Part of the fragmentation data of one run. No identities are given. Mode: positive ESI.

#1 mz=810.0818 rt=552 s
large (15-100%):
117.0905; 227.1973; 283.2615; 284.2648; 337.1020; 365.1346; 366.1417; 438.3399
small (0-15%):
123.1113; 142.1702; 163.0746; 164.0765; 167.1261; 169.0800; 173.1514; 219.1997; 221.1566; 231.1921; 255.2332; 261.1020; 263.2333; 289.2245; 297.2831; 367.1421; 381.1901; 390.7359; 407.2998; 464.8744; 466.3631; 469.3332; 669.4349; 757.4284; 790.8434; 806.6711; 807.5391; 807.6022

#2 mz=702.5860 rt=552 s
large (15-100%):
163.0748; 269.2477; 283.2653; 309.2764; 310.2787; 343.1491; 365.1329
small (0-15%):
99.0421; 105.0365; 107.0835; 121.1012; 164.0851; 176.1558; 207.1724; 231.1976; 241.2120; 256.2929; 261.1054; 263.2462; 270.2403; 289.1332; 289.2359; 303.2291; 307.7465; 321.2531; 326.2721; 337.1037; 365.3426; 397.3147; 412.3630; 447.0323; 483.2930; 503.3793; 663.5016; 695.4964; 700.5156

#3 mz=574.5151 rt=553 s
large (15-100%):
227.1979; 255.2269; 269.2451; 283.2612; 284.2628; 337.1012; 365.1371; 557.5073
small (0-15%):
101.0602; 103.0627; 107.0854; 141.1124; 151.0887; 158.1112; 179.1846; 213.2107; 228.2005; 235.1264; 241.2127; 243.2292; 256.2352; 261.1081; 265.1364; 265.2108; 270.2497; 285.2737; 290.0566; 300.2243; 320.2380; 338.1075; 366.1409; 367.3247; 389.3270; 389.8911; 538.4524; 558.5131

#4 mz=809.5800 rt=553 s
large (15-100%):
117.0897; 173.1483; 175.1316; 231.1983; 283.2594; 284.2693; 285.2637; 295.2615; 365.1332; 366.1388; 805.5829; 807.5635
small (0-15%):
107.9698; 115.1095; 141.1313; 150.1347; 161.0118; 227.1949; 241.2476; 281.2444; 329.2195; 343.1623; 365.1902; 383.2420; 405.3237; 459.2773; 523.4703; 571.4044; 623.4171; 647.4741; 802.7964; 805.6915; 806.5847; 806.6944; 807.9872; 808.0664

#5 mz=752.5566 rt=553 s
large (15-100%):
227.1979; 337.1000; 365.1337; 750.6467
small (0-15%):
97.0985; 159.1303; 175.1070; 180.1440; 225.2285; 234.0770; 253.0722; 255.2322; 256.2258; 269.7141; 270.2433; 271.2378; 283.2609; 288.9842; 298.2700; 301.2083; 311.2936; 312.2982; 315.2552; 335.1877; 352.2188; 359.2722; 407.3235; 413.2634; 413.9104; 430.8873; 446.2671; 545.4161; 551.5156; 748.6616; 749.5698; 749.6222

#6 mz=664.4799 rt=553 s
large (15-100%):
115.1117; 137.0958; 171.1283; 175.1254; 195.0999; 231.1981; 233.1691; 233.1926; 234.0830; 270.2465; 283.2662; 312.3040; 325.1979; 326.2021; 347.2144; 347.2737; 365.1338; 366.1372; 377.2291; 447.3051; 482.3620; 488.3099; 496.2645; 551.3227; 608.3882; 655.9919; 656.4958; 657.1454; 658.1396; 661.4470; 661.5045; 661.6088; 661.8257; 662.4658; 662.5587; 662.5992

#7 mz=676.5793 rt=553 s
large (15-100%):
283.2605; 337.1025; 365.1332; 366.1380
small (0-15%):
149.0623; 163.0721; 171.1444; 175.1149; 184.1041; 211.0967; 233.0773; 241.2158; 267.2220; 269.2432; 272.2013; 281.2464; 284.2614; 295.1783; 298.2840; 302.0494; 328.0878; 338.1052; 339.0498; 339.1168; 366.1863; 379.2461; 383.1535; 395.2681; 395.3647; 396.3756; 439.1891; 477.3742; 659.5651; 663.4534; 674.5983; 674.8824

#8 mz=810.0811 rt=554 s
large (15-100%):
115.1108; 173.1508; 227.1965; 228.2008; 283.2604; 365.1328; 366.1381; 807.5294
small (0-15%):
117.0913; 163.0725; 163.1453; 164.0735; 175.0121; 175.1316; 177.1172; 233.1696; 255.2309; 270.2135; 284.2659; 343.1471; 367.1425; 368.1439; 385.8029; 386.3068; 395.3071; 497.3837; 537.4814; 601.3220; 609.4569; 646.4146; 795.5648; 806.3989; 806.6191; 807.2856

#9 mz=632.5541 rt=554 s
large (15-100%):
283.2611; 337.1077
small (0-15%):
109.1006; 117.0883; 135.1194; 139.1119; 155.0758; 173.1498; 183.1018; 196.1285; 205.0996; 231.0901; 231.1933; 279.2224; 281.2462; 282.2476; 284.2631; 289.1393; 289.2356; 313.2494; 327.7597; 333.1628; 337.2980; 341.2237; 366.1381; 413.3558; 427.3818; 433.3464; 434.3479; 562.4587; 615.5594; 616.5620; 626.9745; 627.9544; 630.4120; 630.5803

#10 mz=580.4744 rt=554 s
large (15-100%):
95.0813; 105.0296; 107.0844; 112.0904; 135.1194; 175.0358; 185.1548; 193.1578; 211.1225; 213.1685; 214.1520; 221.1489; 225.1387; 228.8891; 231.1659; 249.1464; 251.1841; 267.1575; 285.2726; 307.1740; 337.1374; 348.7716; 365.1859; 413.4025; 498.3996; 538.4959; 546.5303; 561.5518; 563.4755; 564.4955; 565.4832; 573.3823; 577.4381; 578.4359

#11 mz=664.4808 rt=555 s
large (15-100%):
115.1086; 117.0907; 173.1496; 187.1485; 231.1951; 233.1721; 261.1090; 269.2455; 269.7136; 270.2171; 270.2461; 298.7461; 301.2100; 311.2870; 325.2057; 337.1029; 349.2533; 365.1348; 366.1446; 395.3586; 655.9962; 656.4942; 656.9959; 657.8235; 661.4855; 661.6165; 662.1622; 662.4011; 662.4550; 662.4942; 662.6004; 662.8229

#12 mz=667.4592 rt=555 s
large (15-100%):
173.1514; 664.5084; 665.0071; 665.5073; 665.5659
small (0-15%):
115.1105; 175.1312; 231.1969; 233.0770; 233.1725; 243.1824; 269.7103; 289.2446; 325.1933; 328.2603; 353.0760; 356.7764; 365.1378; 366.1376; 369.2609; 655.9934; 656.4879; 656.9963; 659.4899; 663.5073; 663.5506

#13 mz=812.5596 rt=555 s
large (15-100%):
283.2577; 365.1319; 366.1369; 809.6150; 810.1149; 810.6099
small (0-15%):
115.1145; 117.0876; 167.1052; 173.1540; 175.0095; 185.1306; 221.1443; 227.1928; 231.1917; 233.1745; 235.1700; 279.1262; 283.1096; 284.2658; 301.2169; 311.2540; 338.1025; 362.9100; 369.1479; 393.3529; 687.5273; 720.9860; 730.5143; 808.6807; 809.7491

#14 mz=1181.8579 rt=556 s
large (15-100%):
309.2760; 310.2798
small (0-15%):
95.0833; 96.0882; 99.0772; 110.0684; 121.1009; 133.1049; 136.1150; 147.1121; 208.1289; 307.2662; 308.1017; 311.2831; 323.1474; 323.2546; 335.2867; 336.2984; 365.1299; 378.8832; 380.0257; 477.3009; 513.2220; 579.4876; 594.5257; 599.3298; 611.2646; 641.5359; 751.6270; 763.5235; 832.3379; 879.9952; 943.6404; 999.6960; 1118.5735; 1179.2117

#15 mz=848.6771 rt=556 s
large (15-100%):
125.0955; 134.1068; 175.1173; 195.0941; 219.2097; 233.0770; 233.1802; 241.2146; 279.1594; 281.2455; 283.2595; 284.2650; 287.1246; 298.7480; 337.1030; 352.2146; 365.1351; 381.1078; 389.2275; 397.2544; 429.7444; 430.0948; 467.2770; 476.3588; 507.2854; 553.3046; 615.3956; 615.6028; 647.4615; 675.9720; 743.8311; 764.5822; 788.2608; 830.8014; 845.6097; 846.6160

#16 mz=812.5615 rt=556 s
large (15-100%):
173.1515; 365.1333; 809.6144; 810.1169; 810.6190
small (0-15%):
101.0938; 115.1101; 117.0876; 157.1190; 175.1311; 231.1898; 233.1691; 243.1023; 243.1736; 269.7208; 283.2625; 292.2279; 338.1081; 365.7835; 366.1339; 369.9322; 387.2656; 388.2992; 423.0862; 439.2286; 472.3760; 507.3666; 693.9767; 801.1104; 802.4423; 808.6639; 809.0225; 809.8997; 810.4899

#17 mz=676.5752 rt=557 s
large (15-100%):
283.2615; 337.1040; 338.1013; 365.1340; 366.1355
small (0-15%):
95.0854; 109.0988; 111.0805; 115.1102; 118.0964; 133.0822; 149.0600; 157.1080; 163.0724; 171.1181; 183.1049; 231.1964; 233.0753; 241.2134; 251.1689; 267.1658; 269.2435; 272.1884; 280.1840; 284.2648; 297.2774; 309.2026; 315.1214; 321.2531; 335.1844; 343.1516; 383.1322; 407.2998; 477.3649; 641.5222; 674.5949

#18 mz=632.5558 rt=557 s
large (15-100%):
283.2609
small (0-15%):
95.0854; 109.1008; 117.0939; 133.0891; 159.1154; 173.1500; 177.1123; 189.1588; 193.1251; 216.1589; 243.1767; 261.1118; 267.1531; 269.7045; 281.2475; 284.2662; 298.2780; 309.2026; 321.1105; 327.7641; 329.1693; 335.2098; 337.1035; 365.1282; 378.2419; 431.3046; 433.3502; 434.3537; 439.3770; 548.5040; 615.5491; 625.4745; 629.4187; 629.4667; 630.5450

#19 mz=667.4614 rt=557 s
large (15-100%):
664.5093; 665.0108; 665.5146
small (0-15%):
115.1102; 117.0898; 173.1520; 174.1571; 175.1311; 231.1942; 233.1707; 241.1997; 269.7173; 270.2208; 289.2314; 298.7410; 301.2125; 309.2203; 327.7561; 356.7866; 365.1342; 366.1386; 405.3176; 414.8242; 655.9955; 656.4977; 656.9984; 657.4966; 657.9941; 658.4703; 658.9740; 659.4730; 663.5538; 665.4299

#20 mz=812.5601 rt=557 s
large (15-100%):
173.1531; 365.1361; 809.6144; 810.1141; 810.6168
small (0-15%):
115.0749; 115.1107; 117.0897; 174.1543; 175.1318; 176.1351; 231.1929; 233.1809; 269.7131; 283.2602; 289.2410; 291.2104; 336.7589; 337.1067; 356.7749; 366.1359; 369.2592; 413.3773; 429.2835; 445.2996; 499.3285; 543.3882; 659.4493; 784.5720; 801.0956; 808.5797; 808.6984; 809.1026; 810.9119

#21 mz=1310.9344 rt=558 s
large (15-100%):
110.0645; 115.1118; 117.0888; 123.9555; 167.1057; 173.1498; 203.0581; 206.8922; 217.1803; 231.1977; 249.1220; 265.1368; 335.8729; 337.0992; 365.1356; 431.7633; 496.4146; 565.2768; 623.4591; 629.4476; 645.4580; 646.4512; 669.4537; 669.9703; 677.6185; 725.5167; 802.5554; 811.7567; 1028.4861; 1086.0679; 1295.9216; 1308.8629; 1308.9359

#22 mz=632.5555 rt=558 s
large (15-100%):
283.2610; 284.2669
small (0-15%):
107.0815; 111.1141; 115.1092; 121.0247; 131.0830; 144.0874; 173.1528; 187.1327; 217.0661; 223.1985; 231.1633; 241.2162; 250.2404; 261.1064; 281.2422; 289.2314; 313.2820; 328.2540; 332.2681; 337.1006; 341.2636; 343.2201; 357.2289; 433.3476; 455.3095; 466.9861; 469.3176; 469.3521; 487.3446; 533.8846; 613.4614; 617.5699; 630.4771; 630.5454

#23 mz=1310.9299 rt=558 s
large (15-100%):
99.0794; 115.1123; 116.1192; 117.0874; 173.1526; 174.1521; 177.0885; 249.1407; 250.9043; 278.1378; 337.0976; 357.2254; 372.9362; 405.3292; 429.2920; 429.3291; 465.3374; 469.2355; 480.8222; 513.3254; 547.1405; 571.4572; 607.5554; 630.4417; 645.4512; 647.4780; 669.4554; 689.5493; 719.5148; 736.3524; 785.5184; 800.5631; 841.5307; 1075.2244; 1293.9807; 1307.9685

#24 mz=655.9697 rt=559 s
large (15-100%):
115.1085; 117.0885; 166.0945; 173.1524; 214.1554; 223.1308; 231.1947; 233.1717; 261.1151; 269.2463; 269.7187; 272.1949; 283.2623; 298.7391; 301.2161; 301.7077; 307.2657; 309.2753; 337.1019; 338.1064; 347.1777; 361.2390; 365.1306; 385.7946; 386.3037; 401.2262; 402.2324; 463.3571; 483.3410; 653.5140
small (0-15%):
347.2783; 379.2436; 407.2945; 504.8618; 652.5192

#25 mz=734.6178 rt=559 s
large (15-100%):
187.0728; 255.2291; 256.2332; 283.2617; 590.4715; 685.5491
small (0-15%):
119.0837; 121.1012; 135.0781; 141.1126; 177.1176; 193.0781; 195.1306; 209.2149; 259.1302; 265.1657; 281.2466; 289.6879; 298.2761; 365.2437; 366.1372; 425.3302; 445.2957; 446.3263; 449.2797; 462.3359; 482.0437; 565.3615; 567.8698; 669.4554; 669.9596; 691.5240; 698.4462; 731.5529; 732.3386; 732.6311

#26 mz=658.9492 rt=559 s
large (15-100%):
115.1101; 117.0901; 173.1526; 174.1572; 231.1930; 232.1961; 233.1718; 269.2475; 269.7157; 283.2555; 291.2169; 299.2366; 301.2194; 309.2770; 311.2892; 327.7593; 330.2270; 337.0980; 347.2744; 356.7810; 401.2268; 407.2931; 429.2736; 543.3936; 655.5237; 655.9961; 656.4971; 656.9980
small (0-15%):
185.1308; 195.1401; 270.2531; 272.7036; 289.2319; 292.2155; 310.2783; 656.5795

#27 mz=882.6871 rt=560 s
large (15-100%):
109.0987; 145.1204; 146.1239; 217.1774; 269.2445; 289.2341; 309.2702; 361.2957; 365.1345; 433.3520; 434.3589; 505.4075; 577.4694; 865.6949; 880.7521
small (0-15%):
134.9972; 185.1289; 250.2086; 261.1048; 270.2575; 298.7346; 307.2651; 310.2858; 361.2459; 491.3946; 540.4409; 594.3829; 650.5166; 721.7612; 722.5926; 866.7110; 867.6996; 878.7281; 879.6130; 879.7338; 880.6921

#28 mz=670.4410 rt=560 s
large (15-100%):
666.9861; 667.4881; 667.9879; 668.4916
small (0-15%):
115.1108; 117.0896; 173.1499; 185.1325; 214.1537; 215.1601; 231.1941; 243.1755; 261.1119; 272.1943; 289.2390; 301.2133; 325.1972; 330.2408; 365.1272; 371.2364; 387.2695; 427.2990; 429.2800; 505.3824; 658.4696; 658.9701; 659.4751; 665.8658; 667.3954; 668.1606

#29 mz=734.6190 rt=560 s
large (15-100%):
179.1048; 199.1474; 255.2298; 256.2328; 283.2601; 669.4613; 731.5379
small (0-15%):
101.0602; 109.1008; 111.0783; 116.1105; 141.0818; 174.1402; 187.1542; 217.8427; 221.2215; 231.1962; 268.1622; 269.7174; 279.1631; 282.2476; 284.2720; 297.2775; 357.3642; 361.2421; 390.2995; 516.0777; 519.3166; 523.3749; 549.8081; 632.4946; 669.9584; 718.6014; 728.5338; 730.5314; 732.5856

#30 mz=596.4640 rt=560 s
large (15-100%):
195.0982; 277.1760; 295.1867; 296.1928; 593.5088; 594.5137
small (0-15%):
105.0708; 109.0634; 109.1049; 125.0557; 125.0914; 149.0963; 157.1004; 163.0770; 167.1059; 168.0732; 173.1552; 183.0951; 185.1145; 205.1113; 211.0968; 211.1574; 213.1139; 214.1058; 221.1476; 259.1699; 275.1581; 282.1440; 299.2606; 365.1319; 411.3644; 461.2077; 507.4603; 547.4611; 563.4529; 594.4600

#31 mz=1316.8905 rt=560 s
large (15-100%):
116.1105; 117.0873; 193.9713; 223.8879; 227.1632; 233.0500; 266.9329; 291.1887; 294.1375; 325.2778; 343.7961; 363.1983; 365.1306; 383.1798; 399.1553; 472.4102; 505.3754; 530.2197; 590.2682; 685.5061; 794.6324; 821.5278; 1041.7383; 1150.5166; 1290.1006; 1311.4008; 1311.9873; 1313.0115; 1313.9093; 1314.0138; 1314.9731; 1315.0398

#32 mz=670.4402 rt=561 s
large (15-100%):
666.9877; 667.4885; 667.9896; 668.4918
small (0-15%):
115.1078; 117.0904; 173.1536; 175.1347; 185.1326; 214.1545; 231.1902; 243.1753; 272.1921; 272.7000; 301.2134; 311.2190; 313.1895; 325.1986; 330.7346; 365.1358; 388.2742; 429.2747; 658.4747; 658.9708; 659.4774; 666.0579; 666.5066; 668.6434

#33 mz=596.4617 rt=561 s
large (15-100%):
151.0706; 195.1001; 259.1649; 277.1788; 295.1891; 296.1908; 411.3626; 412.3618; 593.5110; 594.5163
small (0-15%):
101.0584; 111.0786; 124.0818; 125.0594; 125.0947; 139.0727; 139.1120; 151.1117; 155.1029; 165.0892; 167.1096; 173.1371; 174.1379; 203.1176; 213.1095; 213.1704; 218.1572; 223.1418; 254.1492; 265.2631; 278.1819; 297.2469; 312.2167; 461.3877; 582.4700; 596.4631

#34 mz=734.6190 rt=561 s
large (15-100%):
255.2309; 256.2310; 283.2611
small (0-15%):
95.0844; 154.1320; 163.0950; 176.1428; 186.1197; 200.1521; 205.1259; 207.1325; 209.1834; 251.1596; 253.1233; 257.2379; 269.2454; 272.1985; 293.2419; 295.2677; 299.2301; 301.2730; 307.9735; 337.1042; 365.1334; 377.1719; 387.0469; 446.2679; 499.3761; 500.3828; 577.9396; 649.4936; 697.4435; 718.6411; 718.6784; 731.5225; 732.6329

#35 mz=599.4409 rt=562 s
large (15-100%):
295.1884; 411.3614; 412.3633
small (0-15%):
105.0689; 107.0466; 121.0978; 125.0560; 131.0839; 135.1154; 139.1070; 144.0923; 149.1316; 151.1062; 159.1179; 163.0748; 167.1026; 173.1320; 195.1004; 197.1290; 213.1131; 235.1708; 253.2096; 255.2333; 256.2315; 260.1672; 265.1694; 269.2402; 277.1734; 278.1805; 296.1884; 297.1909; 297.2779; 317.1696; 365.1342; 413.3731; 547.4742

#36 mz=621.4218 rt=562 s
large (15-100%):
95.8704; 121.0992; 133.1008; 159.1107; 175.0759; 205.0747; 223.1245; 227.1999; 228.2081; 261.2022; 277.1762; 279.1936; 287.2026; 295.1884; 299.2303; 301.7185; 308.2389; 313.3059; 317.1934; 328.3119; 353.0447; 362.2440; 365.1318; 365.3051; 366.1360; 367.1580; 367.2418; 380.9617; 411.3589; 412.3657; 413.3701; 562.4117; 577.3905; 618.4365; 619.4295; 619.5229

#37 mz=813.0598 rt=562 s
large (15-100%):
173.1514; 809.6161; 810.1167; 810.6164; 811.1213
small (0-15%):
115.1116; 117.0890; 157.1218; 174.1563; 175.1332; 231.1930; 234.1701; 283.2624; 284.2683; 285.2661; 337.1037; 365.1351; 371.2373; 429.2821; 499.3760; 500.3785; 643.4348; 679.4628; 801.1112; 802.1169; 804.5850; 808.6201; 808.6740; 808.9111

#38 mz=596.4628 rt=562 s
large (15-100%):
295.1909; 411.3600; 412.3629; 594.5095
small (0-15%):
93.0702; 101.0564; 108.0858; 111.1162; 119.0014; 119.0849; 125.0604; 125.1071; 135.1184; 139.1148; 151.1086; 153.0924; 165.0898; 177.1232; 195.1015; 215.1053; 215.1869; 219.1745; 267.1804; 277.1632; 296.1855; 305.2409; 313.2662; 325.2857; 362.3055; 411.2461; 413.3534; 451.3604; 559.4656; 565.4427; 576.5679; 593.5120

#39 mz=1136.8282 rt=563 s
large (15-100%):
309.2765; 310.2774
small (0-15%):
121.1011; 133.1005; 135.1104; 193.1940; 259.0436; 291.1174; 308.3045; 324.1850; 337.1047; 338.1060; 341.2131; 362.9369; 366.1265; 425.2314; 428.9087; 432.2875; 463.2465; 499.4795; 509.8457; 513.2722; 522.2248; 540.3206; 589.4521; 589.4907; 631.5199; 643.2853; 726.9033; 839.5184; 853.1219; 952.6591; 1124.8407; 1133.8213; 1134.7605; 1134.8411

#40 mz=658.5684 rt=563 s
large (15-100%):
214.1532; 231.1953; 261.1093; 267.2292; 269.2475; 282.2498; 289.2480; 309.2776; 310.2787; 311.2920; 656.4937
small (0-15%):
99.0398; 107.9616; 137.1028; 165.0531; 185.1321; 203.1796; 241.1963; 268.2375; 281.3398; 283.2641; 283.2906; 291.2158; 298.7301; 307.1571; 307.2619; 347.2717; 405.3261; 408.3755; 590.4710; 591.4939; 597.4727; 641.5745; 642.5511; 656.5739; 656.6449

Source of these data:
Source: Homo sapiens
MS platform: maXis
Sample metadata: material: skin swab
Study: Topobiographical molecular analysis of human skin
